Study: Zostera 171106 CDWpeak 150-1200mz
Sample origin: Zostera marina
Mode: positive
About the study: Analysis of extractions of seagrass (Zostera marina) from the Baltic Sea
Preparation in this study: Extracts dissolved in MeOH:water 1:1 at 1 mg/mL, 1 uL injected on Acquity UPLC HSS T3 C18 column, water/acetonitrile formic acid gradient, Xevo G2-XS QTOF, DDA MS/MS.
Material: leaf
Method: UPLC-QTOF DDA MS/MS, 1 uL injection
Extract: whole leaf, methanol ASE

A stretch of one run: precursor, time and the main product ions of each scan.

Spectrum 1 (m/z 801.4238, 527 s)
<peaks>
551.284, 100
184.071, 73
491.268, 48
184.081, 36
519.300, 30
491.298, 22
523.254, 21
453.215, 20
519.277, 19
789.459, 14
520.295, 13
703.424, 13
335.261, 13
577.220, 13
552.302, 12
307.194, 12
480.460, 12
333.790, 12
617.479, 11
519.319, 9
551.323, 9
616.531, 9
</peaks>

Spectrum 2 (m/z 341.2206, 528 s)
<peaks>
301.074, 100
302.083, 8
240.231, 6
302.070, 5
301.151, 2
301.136, 1
301.182, 1
299.126, 1
</peaks>

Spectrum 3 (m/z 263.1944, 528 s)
<peaks>
245.229, 100
189.172, 64
164.883, 49
247.210, 40
184.038, 38
227.153, 37
247.185, 36
184.877, 33
161.129, 32
184.887, 30
204.159, 29
177.126, 28
219.181, 27
</peaks>

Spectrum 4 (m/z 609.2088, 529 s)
<peaks>
310.309, 100
282.285, 77
254.252, 56
310.322, 54
283.266, 51
282.273, 41
255.223, 32
590.268, 28
548.247, 27
421.234, 26
309.273, 25
293.147, 23
262.256, 22
367.170, 22
479.338, 22
288.171, 21
364.188, 21
520.254, 20
395.161, 19
463.293, 19
223.108, 19
531.224, 19
</peaks>

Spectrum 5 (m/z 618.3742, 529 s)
<peaks>
287.205, 100
538.375, 88
221.154, 84
171.118, 72
157.102, 67
287.194, 51
352.231, 45
538.360, 43
325.214, 38
216.122, 34
313.230, 33
341.276, 33
234.159, 32
365.242, 32
181.120, 29
359.234, 28
169.103, 27
447.347, 26
539.361, 26
235.137, 25
159.119, 24
337.256, 24
</peaks>

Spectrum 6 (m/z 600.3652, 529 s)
<peaks>
255.174, 100
171.117, 96
157.102, 96
185.131, 87
195.115, 73
197.135, 72
221.132, 60
221.154, 59
203.141, 59
159.115, 59
209.128, 52
225.164, 51
213.160, 48
159.124, 47
281.193, 44
163.112, 44
238.169, 43
223.146, 40
173.136, 39
207.118, 38
157.095, 38
183.119, 37
</peaks>

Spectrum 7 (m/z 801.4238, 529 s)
<peaks>
184.075, 100
519.288, 48
520.301, 27
523.253, 14
549.297, 10
305.180, 8
520.281, 8
320.280, 6
305.166, 6
255.244, 6
523.295, 6
618.449, 5
249.099, 5
528.370, 5
551.311, 5
335.262, 5
491.256, 5
551.282, 5
298.277, 5
185.074, 4
189.003, 4
312.214, 4
</peaks>

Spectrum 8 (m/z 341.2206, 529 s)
<peaks>
301.076, 100
302.080, 9
240.232, 3
240.243, 2
341.223, 2
261.872, 1
282.277, 1
301.151, 1
301.135, 1
</peaks>

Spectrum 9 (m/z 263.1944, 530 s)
<peaks>
245.224, 100
246.224, 94
223.053, 91
205.166, 89
165.131, 76
223.077, 70
184.034, 69
221.990, 66
226.167, 64
180.959, 60
155.086, 59
218.156, 57
244.059, 56
245.190, 56
225.202, 54
207.024, 51
167.181, 50
207.047, 47
</peaks>

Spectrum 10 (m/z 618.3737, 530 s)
<peaks>
287.203, 100
221.154, 86
352.240, 73
538.366, 64
353.244, 27
365.249, 26
539.375, 22
288.203, 20
234.162, 19
157.102, 16
247.168, 15
222.158, 15
525.362, 14
233.154, 14
165.093, 13
337.221, 13
325.217, 12
395.259, 11
225.146, 11
208.147, 10
159.118, 10
171.117, 9
</peaks>

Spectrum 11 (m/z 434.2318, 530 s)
<peaks>
391.265, 100
221.153, 91
355.228, 43
165.092, 35
392.268, 30
299.201, 29
286.194, 28
247.169, 26
183.117, 21
203.140, 18
234.160, 16
165.085, 14
313.213, 13
191.107, 9
159.114, 8
356.243, 8
289.182, 7
222.158, 7
419.263, 7
171.113, 6
208.148, 6
199.110, 6
</peaks>

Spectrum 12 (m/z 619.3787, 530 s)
<peaks>
287.199, 100
352.240, 76
538.366, 68
221.153, 68
353.246, 41
539.374, 31
288.204, 26
365.253, 22
395.260, 21
165.091, 18
247.168, 17
181.122, 16
234.160, 15
222.163, 14
325.216, 14
339.232, 13
225.153, 13
233.153, 11
190.136, 10
366.257, 10
313.215, 9
208.146, 9
</peaks>

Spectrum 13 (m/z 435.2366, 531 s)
<peaks>
221.154, 100
391.264, 80
247.168, 35
355.226, 35
286.193, 31
165.092, 28
299.203, 27
183.116, 24
392.273, 22
222.154, 19
203.142, 18
313.217, 15
312.210, 13
356.234, 12
287.199, 12
207.140, 9
300.209, 9
208.145, 9
392.257, 9
419.261, 9
420.250, 8
190.132, 8
</peaks>

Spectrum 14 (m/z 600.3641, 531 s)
<peaks>
221.156, 100
225.149, 43
165.090, 35
211.147, 30
181.124, 28
209.133, 25
197.127, 24
159.116, 23
185.131, 23
171.115, 22
197.137, 22
233.156, 21
173.133, 21
199.149, 20
157.100, 20
183.118, 20
187.148, 20
203.141, 19
213.160, 18
195.114, 17
169.100, 17
160.088, 15
</peaks>

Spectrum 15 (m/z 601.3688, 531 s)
<peaks>
221.153, 100
171.117, 51
209.133, 39
159.114, 37
157.100, 37
233.155, 33
211.146, 32
225.147, 30
169.098, 29
197.131, 27
173.131, 27
187.147, 25
183.119, 25
181.120, 24
185.135, 22
175.148, 21
223.145, 21
222.153, 19
195.120, 18
165.090, 18
199.148, 16
167.108, 16
</peaks>

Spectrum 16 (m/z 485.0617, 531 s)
<peaks>
276.995, 100
443.211, 97
150.109, 95
246.227, 57
197.087, 56
320.223, 55
174.052, 53
169.047, 52
443.326, 51
449.322, 48
359.261, 45
161.134, 44
447.208, 44
354.922, 42
416.216, 42
341.197, 41
229.152, 40
448.241, 40
435.086, 39
450.332, 39
</peaks>

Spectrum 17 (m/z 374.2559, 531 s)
<peaks>
255.232, 100
348.337, 28
335.218, 26
244.091, 25
374.253, 22
319.090, 21
177.162, 20
256.226, 20
259.162, 20
219.994, 19
336.160, 19
226.175, 18
197.100, 18
313.214, 18
337.102, 18
333.240, 17
260.995, 16
333.159, 16
</peaks>

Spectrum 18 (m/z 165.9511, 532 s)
<peaks>
152.099, 100
152.059, 44
153.078, 42
151.073, 38
</peaks>

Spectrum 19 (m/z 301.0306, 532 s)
<peaks>
217.887, 100
219.888, 100
261.212, 84
201.984, 82
240.237, 76
199.103, 74
241.168, 73
181.095, 69
211.136, 69
283.231, 69
285.304, 69
275.108, 65
</peaks>

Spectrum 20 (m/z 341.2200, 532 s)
<peaks>
301.076, 100
302.079, 14
240.229, 6
261.870, 2
296.309, 1
241.231, 1
325.299, 1
240.244, 1
</peaks>

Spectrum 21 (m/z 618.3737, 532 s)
<peaks>
287.202, 100
352.238, 52
365.248, 39
221.161, 31
233.155, 30
225.147, 27
221.151, 26
538.378, 26
539.388, 24
525.353, 24
299.202, 23
339.244, 23
181.124, 23
165.093, 22
353.247, 20
538.358, 20
222.158, 19
288.202, 18
395.259, 15
366.257, 15
173.136, 14
325.220, 14
</peaks>

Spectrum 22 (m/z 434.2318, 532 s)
<peaks>
391.262, 100
221.158, 43
221.146, 42
355.228, 40
165.090, 26
183.119, 22
351.268, 22
199.025, 21
247.175, 19
199.034, 18
391.281, 17
181.123, 17
392.269, 17
233.157, 17
393.291, 17
159.118, 16
226.133, 16
286.199, 16
190.137, 16
281.192, 15
191.141, 15
194.118, 14
</peaks>

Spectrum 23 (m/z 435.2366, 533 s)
<peaks>
221.154, 100
391.264, 85
357.152, 72
313.170, 38
247.165, 33
391.276, 29
286.195, 26
234.171, 25
299.201, 24
287.193, 22
239.151, 20
267.173, 19
394.316, 19
420.261, 19
312.200, 19
416.338, 19
393.289, 18
312.215, 18
273.037, 18
199.032, 17
435.232, 17
355.230, 17
</peaks>

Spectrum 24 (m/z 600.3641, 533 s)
<peaks>
171.117, 100
173.134, 69
225.148, 66
233.153, 65
157.101, 62
181.117, 62
197.132, 61
160.088, 60
221.151, 60
159.116, 60
175.146, 48
207.117, 48
211.150, 48
185.133, 47
172.125, 38
187.152, 34
196.123, 33
209.131, 33
221.136, 28
261.169, 28
169.104, 27
195.118, 26
</peaks>

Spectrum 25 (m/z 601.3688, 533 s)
<peaks>
221.153, 100
159.115, 97
209.130, 93
225.146, 79
197.134, 74
157.098, 63
181.124, 60
175.147, 56
233.160, 54
160.085, 51
171.117, 50
195.118, 47
211.155, 43
184.122, 35
239.181, 35
170.110, 35
185.132, 33
300.211, 33
221.138, 33
173.129, 31
187.140, 30
218.171, 30
</peaks>

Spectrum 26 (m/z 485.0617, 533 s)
<peaks>
386.732, 100
430.328, 67
443.195, 59
444.293, 55
450.423, 55
206.109, 54
443.310, 53
445.359, 50
445.283, 49
358.824, 48
468.448, 44
412.248, 40
287.170, 38
156.137, 38
284.230, 37
445.323, 37
442.196, 35
268.229, 35
451.120, 35
451.433, 34
347.727, 33
241.082, 32
</peaks>

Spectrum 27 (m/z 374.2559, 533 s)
<peaks>
255.232, 100
255.245, 53
333.142, 27
314.292, 26
202.900, 26
333.205, 24
337.183, 23
309.200, 21
335.132, 21
356.240, 21
319.908, 20
261.184, 16
293.924, 16
224.097, 15
171.123, 15
354.789, 15
273.861, 14
343.094, 12
176.153, 12
368.361, 12
236.215, 11
358.072, 11
</peaks>

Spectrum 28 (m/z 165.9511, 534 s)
<peaks>
162.827, 100
151.033, 93
153.069, 59
151.110, 52
162.027, 52
159.990, 48
</peaks>

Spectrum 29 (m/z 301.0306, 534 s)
<peaks>
212.243, 100
273.084, 87
173.142, 67
203.004, 63
209.149, 59
236.120, 49
207.119, 48
284.211, 47
245.098, 45
165.091, 44
282.288, 41
260.021, 38
185.122, 37
187.122, 37
213.012, 37
173.098, 35
</peaks>

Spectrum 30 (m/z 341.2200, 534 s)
<peaks>
301.076, 100
302.084, 8
302.072, 7
240.226, 6
240.238, 2
301.138, 2
303.079, 1
261.871, 1
259.872, 1
</peaks>

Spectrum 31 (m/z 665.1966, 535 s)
<peaks>
328.111, 100
311.296, 88
283.262, 77
351.300, 58
309.279, 44
283.277, 36
329.110, 32
352.287, 27
633.226, 18
329.129, 16
377.315, 15
333.302, 15
359.124, 14
333.289, 13
312.113, 13
493.021, 13
657.825, 13
369.304, 12
221.156, 12
361.111, 11
327.096, 11
634.223, 11
</peaks>

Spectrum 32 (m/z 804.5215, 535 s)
<peaks>
184.070, 100
520.365, 47
184.081, 25
502.348, 24
521.395, 16
187.010, 15
521.360, 11
400.302, 9
721.327, 9
187.022, 9
185.079, 8
489.247, 7
231.090, 7
298.275, 7
502.383, 7
575.427, 6
177.160, 6
183.064, 6
489.284, 6
480.257, 6
485.284, 6
515.083, 6
</peaks>

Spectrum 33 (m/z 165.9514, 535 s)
<peaks>
153.074, 100
161.859, 45
162.861, 41
</peaks>

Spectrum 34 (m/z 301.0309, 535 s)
<peaks>
273.099, 100
287.110, 54
266.218, 35
198.108, 32
199.148, 29
274.139, 28
261.191, 27
219.132, 26
217.890, 24
283.252, 24
284.305, 23
277.019, 22
245.104, 22
219.999, 21
225.174, 21
</peaks>

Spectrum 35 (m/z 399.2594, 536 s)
<peaks>
283.263, 100
284.271, 12
399.263, 3
357.140, 2
311.291, 2
382.419, 2
281.237, 2
287.093, 2
382.407, 2
296.294, 2
203.021, 1
</peaks>

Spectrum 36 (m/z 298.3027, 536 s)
<peaks>
256.264, 100
257.267, 17
258.271, 2
217.889, 1
217.017, 1
271.171, 1
</peaks>

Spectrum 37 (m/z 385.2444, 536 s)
<peaks>
368.391, 100
366.414, 58
324.330, 43
340.145, 42
324.316, 37
296.333, 36
325.320, 30
367.343, 28
369.398, 28
</peaks>

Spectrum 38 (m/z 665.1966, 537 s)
<peaks>
311.300, 100
283.264, 100
328.109, 47
351.305, 37
329.109, 20
333.280, 17
369.313, 17
309.274, 16
391.267, 15
221.157, 13
359.118, 11
328.087, 10
496.271, 9
409.192, 9
663.463, 8
630.435, 8
289.224, 8
352.289, 8
159.076, 7
353.288, 7
571.242, 7
167.116, 7
</peaks>

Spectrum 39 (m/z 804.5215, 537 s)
<peaks>
184.072, 100
520.379, 12
356.185, 9
502.344, 8
371.156, 7
502.394, 7
520.299, 7
677.325, 6
185.082, 6
569.393, 6
522.358, 5
336.121, 5
759.629, 5
523.318, 5
604.453, 5
564.695, 5
635.360, 4
647.473, 4
661.508, 4
291.198, 4
584.463, 4
700.517, 4
</peaks>

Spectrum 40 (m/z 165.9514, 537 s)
<peaks>
150.076, 100
154.087, 87
</peaks>

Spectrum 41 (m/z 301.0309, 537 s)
<peaks>
286.216, 100
165.090, 78
282.191, 78
150.948, 74
262.121, 71
187.002, 68
163.071, 67
257.231, 65
261.108, 64
222.874, 58
264.314, 58
282.054, 51
287.107, 51
219.173, 50
287.253, 50
218.882, 49
280.203, 49
278.158, 47
163.152, 46
255.065, 46
</peaks>

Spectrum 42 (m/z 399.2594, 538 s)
<peaks>
283.263, 100
284.265, 10
284.278, 4
281.252, 3
296.301, 3
382.411, 3
359.120, 2
357.152, 2
</peaks>

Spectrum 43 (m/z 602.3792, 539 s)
<peaks>
159.117, 100
221.153, 75
225.148, 68
197.131, 67
181.122, 66
173.133, 61
171.115, 60
160.087, 57
183.119, 51
223.149, 47
175.144, 44
185.131, 43
233.154, 42
211.147, 41
169.105, 40
191.142, 36
353.250, 35
196.123, 33
351.264, 33
198.139, 33
207.140, 33
157.096, 33
</peaks>

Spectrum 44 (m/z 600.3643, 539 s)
<peaks>
221.154, 100
352.240, 75
237.148, 37
303.195, 36
159.117, 36
203.143, 33
157.101, 33
171.117, 29
173.132, 28
211.146, 25
255.177, 22
233.154, 22
165.089, 22
365.247, 21
195.117, 18
197.127, 18
353.247, 17
223.147, 17
286.191, 15
209.136, 15
225.153, 14
161.132, 14
</peaks>

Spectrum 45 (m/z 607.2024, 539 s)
<peaks>
547.237, 100
548.237, 28
549.236, 6
519.247, 5
579.267, 4
561.270, 2
501.236, 2
520.243, 2
463.311, 2
282.279, 2
310.321, 2
282.297, 1
589.235, 1
283.266, 1
463.290, 1
579.286, 1
564.570, 1
</peaks>

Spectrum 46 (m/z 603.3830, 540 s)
<peaks>
547.234, 100
225.150, 15
221.153, 15
181.120, 15
171.117, 15
209.130, 12
157.100, 12
160.086, 11
159.118, 11
197.130, 10
169.100, 10
603.391, 10
351.268, 10
160.121, 8
175.146, 8
233.149, 7
237.163, 7
211.144, 7
158.103, 7
179.145, 7
172.118, 7
183.115, 7
</peaks>

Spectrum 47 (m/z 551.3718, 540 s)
<peaks>
459.365, 100
205.159, 65
460.373, 23
183.116, 17
171.121, 15
159.110, 13
460.354, 12
282.283, 12
175.152, 11
211.148, 11
213.175, 10
336.259, 10
393.318, 9
225.178, 8
201.168, 7
206.159, 7
293.232, 7
191.147, 7
169.101, 6
207.119, 6
245.188, 6
267.213, 6
</peaks>

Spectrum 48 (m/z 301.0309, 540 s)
<peaks>
201.144, 100
181.096, 78
255.160, 77
283.276, 70
241.188, 69
255.213, 65
175.088, 61
255.201, 57
265.909, 57
261.085, 55
174.016, 54
160.106, 53
219.131, 53
283.209, 53
261.047, 51
173.130, 50
</peaks>

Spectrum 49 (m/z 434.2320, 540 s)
<peaks>
221.154, 100
391.263, 84
247.170, 33
199.023, 22
299.207, 22
355.226, 19
165.086, 19
183.117, 18
199.032, 16
392.267, 16
311.146, 14
190.141, 14
203.140, 14
313.167, 14
286.189, 13
169.104, 13
393.299, 13
161.130, 12
419.273, 11
281.195, 10
355.202, 10
311.165, 10
</peaks>

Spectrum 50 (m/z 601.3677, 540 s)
<peaks>
221.153, 100
352.238, 89
303.195, 59
237.149, 43
165.092, 36
157.101, 26
353.246, 25
203.141, 24
255.174, 22
233.153, 21
365.250, 21
325.218, 19
171.115, 18
274.193, 17
520.356, 17
185.132, 16
304.202, 15
222.156, 14
286.195, 14
337.218, 13
209.136, 13
195.117, 12
</peaks>

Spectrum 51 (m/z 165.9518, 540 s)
<peaks>
152.990, 100
150.994, 56
154.061, 54
155.078, 54
152.061, 49
</peaks>

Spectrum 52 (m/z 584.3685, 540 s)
<peaks>
221.158, 100
221.147, 65
165.089, 47
173.135, 43
199.150, 34
157.100, 34
203.143, 34
171.117, 26
209.130, 24
237.167, 22
159.120, 22
225.164, 22
169.103, 21
565.407, 20
210.138, 19
181.120, 19
301.206, 18
235.161, 17
197.134, 17
265.194, 15
263.186, 15
223.149, 15
</peaks>

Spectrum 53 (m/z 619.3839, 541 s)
<peaks>
265.142, 100
468.438, 95
221.156, 71
161.131, 70
172.129, 69
491.337, 67
321.138, 66
327.300, 63
437.292, 59
202.007, 58
339.307, 58
451.202, 56
547.426, 56
211.151, 55
447.257, 55
195.123, 55
309.330, 53
497.386, 53
602.535, 53
447.270, 47
489.334, 44
185.079, 43
</peaks>

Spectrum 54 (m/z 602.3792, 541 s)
<peaks>
221.155, 100
353.247, 83
352.242, 65
222.160, 50
304.201, 49
159.116, 43
303.194, 41
165.091, 36
353.231, 30
167.104, 28
157.099, 26
366.255, 26
203.143, 26
171.115, 24
255.172, 22
521.372, 21
197.134, 20
234.156, 20
509.351, 20
325.215, 19
233.155, 19
211.150, 18
</peaks>

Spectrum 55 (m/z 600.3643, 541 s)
<peaks>
221.153, 100
352.239, 96
303.198, 47
165.090, 35
237.151, 35
233.152, 30
255.174, 28
157.101, 27
203.143, 27
171.116, 23
520.358, 20
167.107, 20
365.250, 20
159.117, 19
507.350, 18
209.134, 18
183.118, 17
163.112, 14
185.132, 14
173.131, 14
299.205, 14
207.138, 14
</peaks>

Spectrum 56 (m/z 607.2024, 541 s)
<peaks>
463.313, 100
547.250, 72
547.232, 64
435.280, 63
283.281, 48
282.274, 48
282.288, 47
309.201, 46
421.221, 43
300.327, 40
193.165, 36
356.088, 36
257.178, 35
262.255, 35
235.094, 35
317.151, 34
389.163, 34
367.145, 32
437.178, 30
473.318, 30
592.601, 30
476.336, 29
</peaks>

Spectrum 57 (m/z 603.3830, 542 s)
<peaks>
250.177, 100
158.105, 83
222.159, 78
176.115, 76
227.144, 75
249.146, 75
221.154, 71
233.151, 70
223.149, 61
157.095, 55
353.252, 54
185.129, 53
191.150, 53
197.128, 52
211.147, 49
195.135, 47
235.158, 47
225.142, 46
565.339, 46
239.239, 45
252.190, 45
299.190, 44
</peaks>

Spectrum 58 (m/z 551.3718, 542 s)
<peaks>
459.368, 100
205.152, 75
460.379, 56
205.168, 48
191.143, 38
459.355, 36
313.187, 33
183.115, 29
209.127, 26
197.136, 23
295.217, 22
206.156, 22
251.169, 22
513.301, 22
203.184, 20
165.124, 20
167.037, 19
207.137, 19
177.167, 19
254.256, 19
150.960, 19
170.113, 19
</peaks>

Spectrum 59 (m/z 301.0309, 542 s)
<peaks>
268.135, 100
283.280, 69
219.027, 65
262.193, 64
201.143, 61
263.205, 56
263.022, 55
286.219, 54
267.269, 50
150.944, 48
259.239, 48
260.008, 47
218.885, 46
233.154, 45
263.173, 45
</peaks>

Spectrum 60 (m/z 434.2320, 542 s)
<peaks>
199.027, 100
201.025, 37
311.159, 33
311.146, 30
313.150, 27
392.268, 13
221.148, 11
227.059, 9
153.021, 8
239.056, 7
391.267, 7
312.163, 6
299.213, 6
393.303, 6
195.116, 5
309.135, 5
203.026, 5
355.154, 5
397.280, 5
153.051, 5
311.199, 5
393.242, 4
</peaks>
